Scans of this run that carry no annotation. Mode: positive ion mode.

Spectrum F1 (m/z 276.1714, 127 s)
mz,intensity
91.0535,52
120.0816,147
147.0943,39
162.0584,42
170.9600,37
175.0856,90
186.1275,40
198.9298,91
213.9261,55
216.9415,152
231.1509,48
234.9519,999
235.9535,98
236.9509,101
252.9631,327
259.1455,85

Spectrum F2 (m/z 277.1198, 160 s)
mz,intensity
84.0810,84
91.0527,52
110.0718,101
126.0544,50
130.0671,51
168.0795,68
172.0773,53
184.0768,54
186.0924,51
187.0881,74
188.9678,69
198.9335,67
206.1168,67
216.9389,163
231.1110,80
234.9526,999
235.9539,123
236.9576,102
252.9635,290

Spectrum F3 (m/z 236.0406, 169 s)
mz,intensity
116.0496,122
133.0528,36
134.0598,87
136.0744,27
137.1084,34
144.0448,200
146.0581,54
148.0409,51
149.0467,27
160.0819,67
161.0431,27
162.0558,999
163.0554,46
174.0255,44
184.0088,35
190.0220,26
190.0485,51
192.0332,74
200.0009,30
202.0202,47
203.0147,32
203.9413,35
204.0192,27
205.9924,47
208.0064,66
208.0298,65
209.9846,27
210.0429,127
217.9966,48
220.0283,126
224.0023,26
226.0186,36
228.0546,106
233.9862,53

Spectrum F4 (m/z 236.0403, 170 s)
mz,intensity
84.0805,37
110.0654,37
116.0493,137
119.0507,39
134.0596,132
135.0920,37
144.0462,202
146.0616,44
148.0385,73
162.0553,999
163.0599,73
179.1201,56
192.0312,107
202.0159,69
208.0138,39
210.0455,98
218.0114,77
219.9710,37
220.0294,131
226.0133,58
228.0564,158
233.9849,47

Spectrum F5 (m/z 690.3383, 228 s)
mz,intensity
116.0694,57
120.0880,33
194.0427,36
213.1236,999
214.1265,170
215.1344,39
230.0822,40
248.0946,74
281.0966,67
283.1165,37
301.1236,102
302.1209,35
311.1093,75
316.1698,38
326.2087,39
329.1164,202
347.1281,82
394.1842,65
424.1874,65
442.1982,80
478.2177,49
658.2278,32
687.3274,32

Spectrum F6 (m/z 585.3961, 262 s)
mz,intensity
86.0965,668
120.0800,100
129.1030,145
157.0972,414
171.1480,44
185.1660,351
186.1677,70
197.1655,47
199.1459,77
199.1825,136
203.1392,141
211.1460,48
213.1621,313
225.1610,199
227.1772,118
256.1663,75
270.1822,999
271.1862,197
284.1997,80
312.2278,63
313.1074,50
316.2243,143
317.2285,73
324.2286,89
326.2467,71
343.1669,246
355.2726,160
356.2751,56
369.2525,200
370.2532,56
383.2669,350
445.2279,81
454.3388,57
463.2266,45
482.3327,94
585.4015,93

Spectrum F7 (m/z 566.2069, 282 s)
mz,intensity
409.2036,89
410.2072,28
427.2150,307
428.2207,72
429.2293,23
445.2273,999
446.2284,284
447.2346,35
463.2391,117
464.2405,45
507.1738,35
525.1840,248
525.2865,20
526.1858,90
527.1877,64
543.1955,478
544.1979,134
545.1938,59
561.2015,36
563.3531,28
564.3452,28

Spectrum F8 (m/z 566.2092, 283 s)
mz,intensity
409.2058,103
425.2122,32
427.2170,327
428.2206,81
429.2225,38
443.2159,23
445.2266,999
446.2286,206
447.2320,56
449.2222,23
463.2409,108
464.2415,40
507.1682,31
525.1835,293
525.2639,22
526.1876,45
527.1982,42
527.2986,25
541.1924,27
543.1919,491
544.1962,150
545.2025,40
561.2065,37
562.2061,24
563.3437,47
564.3648,23

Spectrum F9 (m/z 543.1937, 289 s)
mz,intensity
137.0599,123
184.0737,216
229.1583,119
413.2428,99
425.1828,111
427.2176,373
431.2393,221
443.1892,162
445.1773,116
445.2261,999
446.2237,204
451.4919,128
461.2061,164
463.2419,367
464.2462,147
525.1824,284
525.3171,171
540.3099,211
541.3124,412
543.1940,955

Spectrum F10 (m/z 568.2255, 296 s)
mz,intensity
355.2638,74
393.2112,94
394.2133,33
411.2212,441
412.2250,134
429.2319,409
430.2344,113
431.2378,22
447.2422,480
448.2470,137
465.2532,191
466.2565,49
491.1777,92
492.1803,23
509.1887,203
510.1919,50
527.1990,999
528.2025,296
529.2016,97
543.1952,22
545.2089,502
546.2110,135
547.2088,45

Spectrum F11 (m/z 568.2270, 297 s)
mz,intensity
355.2630,70
356.2662,22
393.2116,118
394.2136,36
411.2219,506
412.2245,147
413.2274,25
427.2148,21
429.2330,482
430.2350,155
431.2381,22
447.2432,513
448.2450,115
449.2513,28
465.2542,199
466.2556,54
491.1769,138
492.1822,39
509.1896,252
510.1921,73
511.1889,22
527.1991,999
528.2023,314
529.2025,92
545.2095,580
546.2138,157
547.2089,50

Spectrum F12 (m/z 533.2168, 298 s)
mz,intensity
142.9395,999
144.9360,45
160.9511,35
355.2659,55
356.2688,26
413.2665,118
414.2712,31
415.2436,86
416.2446,26
417.2401,170
418.2425,52
433.2527,44
435.2511,155
436.2598,41
447.2411,42
465.2500,31
483.2652,151
484.2639,24
530.3478,58
531.2992,30
531.3600,48
533.2182,171

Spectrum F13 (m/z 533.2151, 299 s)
mz,intensity
142.9394,999
144.9356,24
159.1158,29
160.9520,44
355.2669,56
362.2301,34
413.2703,164
414.2742,29
415.2387,71
415.3152,24
417.2412,206
418.2394,42
429.2300,40
430.2374,24
433.2232,25
433.2545,39
435.1996,23
435.2489,177
436.2511,35
447.2447,74
465.2529,96
466.2716,23
483.2649,205
484.2730,38
513.1896,23
530.3450,61
531.1891,28
531.2699,23
531.3323,67
533.2148,262

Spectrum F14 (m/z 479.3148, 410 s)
mz,intensity
149.0975,35
479.3139,999

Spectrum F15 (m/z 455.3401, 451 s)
mz,intensity
95.0877,53
107.0853,47
115.0359,114
119.0869,87
121.1019,86
125.0961,56
131.0879,54
135.1186,64
145.1022,58
147.1190,71
149.1352,79
159.1176,76
161.1339,155
163.1478,56
173.1350,97
175.1496,143
177.1651,66
185.1325,65
187.1500,61
189.1660,42
191.1445,51
199.1432,66
201.1636,146
203.1473,50
203.1812,51
231.1794,60
363.2805,42
369.2517,39
387.2629,83
405.2714,64
419.3316,129
420.3313,49
421.3121,64
455.3381,999

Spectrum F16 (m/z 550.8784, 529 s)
mz,intensity
87.0454,999
322.8689,234
390.8654,274
530.3516,237

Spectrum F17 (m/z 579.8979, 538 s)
mz,intensity
87.0457,999
184.8944,175
203.1338,121
330.8972,115
400.8542,144
559.3705,174
559.8842,182

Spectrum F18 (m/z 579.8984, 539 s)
mz,intensity
87.0447,999
203.1304,185
262.8711,172
341.2021,251
400.8576,187
559.3730,432
559.8810,266

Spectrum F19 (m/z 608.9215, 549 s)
mz,intensity
87.0461,999
88.0504,95
145.0860,65
200.9579,82
203.1299,106
261.1708,94
417.2495,72
533.3422,83
547.2786,70
588.4066,119
588.9007,131
589.3984,65
607.2971,107

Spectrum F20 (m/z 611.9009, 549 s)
mz,intensity
81.0332,33
87.0457,304
145.0904,36
158.9669,38
200.1308,33
200.9608,38
203.1319,65
341.2023,36
359.2065,35
417.2538,39
533.3440,56
588.4028,53
588.9071,53
611.8995,999

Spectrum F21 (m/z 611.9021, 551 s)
mz,intensity
87.0457,210
88.0486,55
223.0685,49
588.3997,150
611.8990,999

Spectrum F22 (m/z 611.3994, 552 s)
mz,intensity
87.0464,281
203.1328,36
311.2962,44
355.0777,45
356.0790,37
475.3029,36
588.3956,81
588.8920,62
611.3989,999

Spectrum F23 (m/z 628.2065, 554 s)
mz,intensity
73.0491,67
91.0600,74
149.0488,64
167.0603,123
207.0386,38
223.0687,497
224.0682,116
225.0475,231
226.0473,43
227.0460,44
267.0046,64
268.0042,25
281.0568,93
282.0591,31
285.0150,420
286.0145,135
287.0145,62
297.0884,88
298.0915,31
299.0682,538
300.0677,108
301.0641,61
303.0303,37
341.0250,50
355.0768,999
356.0784,294
357.0739,201
358.0698,36
359.0346,223
360.0374,70
361.0324,34
371.1068,234
372.1113,88
373.0914,44
429.0965,80
430.0984,60

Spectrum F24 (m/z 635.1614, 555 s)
mz,intensity
87.0429,48
223.0677,42
225.0630,39
226.9577,78
357.0744,62
359.0757,39
633.1620,999
635.1599,377

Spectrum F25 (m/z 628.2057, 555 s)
mz,intensity
73.0475,86
91.0610,40
149.0475,79
167.0580,88
207.0344,31
223.0677,619
224.0699,103
225.0485,243
226.0485,41
226.9578,58
227.0398,45
239.0995,58
267.0059,42
281.0563,127
285.0150,377
286.0136,88
287.0156,39
297.0892,63
299.0197,33
299.0681,654
300.0692,158
301.0665,60
303.0277,68
341.0265,55
355.0776,999
356.0786,433
357.0741,170
358.0788,42
359.0370,220
360.0346,106
361.0297,47
371.1057,177
372.1111,96
373.0868,60
374.0968,32
429.0943,87

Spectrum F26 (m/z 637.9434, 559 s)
mz,intensity
87.0456,999
99.0815,75
117.0929,119
145.0884,125
157.1275,64
158.9686,64
175.1346,61
203.1317,202
226.9549,133
233.1771,100
261.1748,127
341.2019,89
390.8604,102
417.2534,74
617.4142,185
617.9207,67
618.4211,79
635.1571,92

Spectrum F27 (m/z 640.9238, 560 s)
mz,intensity
87.0458,282
200.1271,33
203.1304,41
240.9232,26
399.2451,41
417.2528,34
475.3025,28
617.4114,85
617.9183,64
631.4233,38
640.9247,999

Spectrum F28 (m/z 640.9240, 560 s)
mz,intensity
87.0455,359
88.0513,23
145.0883,28
341.2001,25
359.2180,25
399.2354,36
417.2576,32
460.8132,30
475.2986,34
617.4175,69
617.9208,40
618.4219,51
640.9233,999

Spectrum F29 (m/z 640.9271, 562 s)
mz,intensity
87.0462,263
341.2033,43
399.2365,30
417.2527,28
617.4196,138
617.9245,68
640.9237,999

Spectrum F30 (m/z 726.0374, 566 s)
mz,intensity
117.0947,999
175.1378,696
233.1772,420

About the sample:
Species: Mus musculus
Mass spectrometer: maXis
Preparation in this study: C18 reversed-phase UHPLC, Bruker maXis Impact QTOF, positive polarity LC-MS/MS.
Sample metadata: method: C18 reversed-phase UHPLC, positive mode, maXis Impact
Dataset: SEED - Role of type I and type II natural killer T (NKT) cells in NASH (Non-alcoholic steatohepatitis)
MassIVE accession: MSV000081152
